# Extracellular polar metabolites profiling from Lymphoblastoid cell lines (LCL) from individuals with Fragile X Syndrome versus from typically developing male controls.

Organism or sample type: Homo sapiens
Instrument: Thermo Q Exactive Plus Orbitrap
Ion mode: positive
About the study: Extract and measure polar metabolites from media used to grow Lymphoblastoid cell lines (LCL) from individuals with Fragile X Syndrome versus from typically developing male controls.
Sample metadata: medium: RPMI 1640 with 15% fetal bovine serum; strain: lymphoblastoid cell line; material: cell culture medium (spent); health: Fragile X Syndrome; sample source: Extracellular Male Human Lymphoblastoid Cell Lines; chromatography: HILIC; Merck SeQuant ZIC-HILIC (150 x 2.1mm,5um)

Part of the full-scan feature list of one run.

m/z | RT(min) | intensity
113.112 | 3.52 | 4.1e4
141.077 | 3.52 | 4.0e4
145.108 | 3.52 | 3.5e4
200.128 | 3.52 | 3.2e4
133.076 | 3.52 | 3.1e4
169.097 | 3.54 | 5.7e4
149.071 | 3.54 | 5.1e4
98.984 | 3.54 | 3.5e4
188.129 | 3.54 | 3.4e4
83.050 | 3.54 | 2.7e4
148.097 | 3.57 | 7.2e4
172.112 | 3.57 | 4.6e4
134.117 | 3.57 | 4.2e4
127.061 | 3.57 | 3.8e4
196.108 | 3.57 | 3.5e4
185.092 | 3.57 | 3.0e4
327.300 | 3.57 | 2.5e4
204.124 | 3.59 | 4.8e4
185.128 | 3.59 | 4.2e4
162.112 | 3.59 | 4.2e4
213.123 | 3.59 | 3.8e4
113.103 | 3.59 | 3.7e4
198.123 | 3.59 | 3.4e4
139.050 | 3.62 | 1.9e5
197.103 | 3.62 | 1.4e5
136.062 | 3.62 | 4.9e4
233.092 | 3.62 | 4.9e4
178.035 | 3.64 | 4.0e4
164.107 | 3.64 | 3.6e4
710.516 | 3.64 | 3.0e4
184.097 | 3.66 | 5.1e4
186.008 | 3.66 | 4.4e4
196.097 | 3.66 | 3.7e4
232.118 | 3.66 | 3.6e4
70.066 | 3.69 | 4.2e5
121.040 | 3.69 | 3.3e5
195.076 | 3.69 | 5.1e4
153.077 | 3.71 | 7.4e4
111.044 | 3.71 | 4.3e4
234.185 | 3.71 | 4.0e4
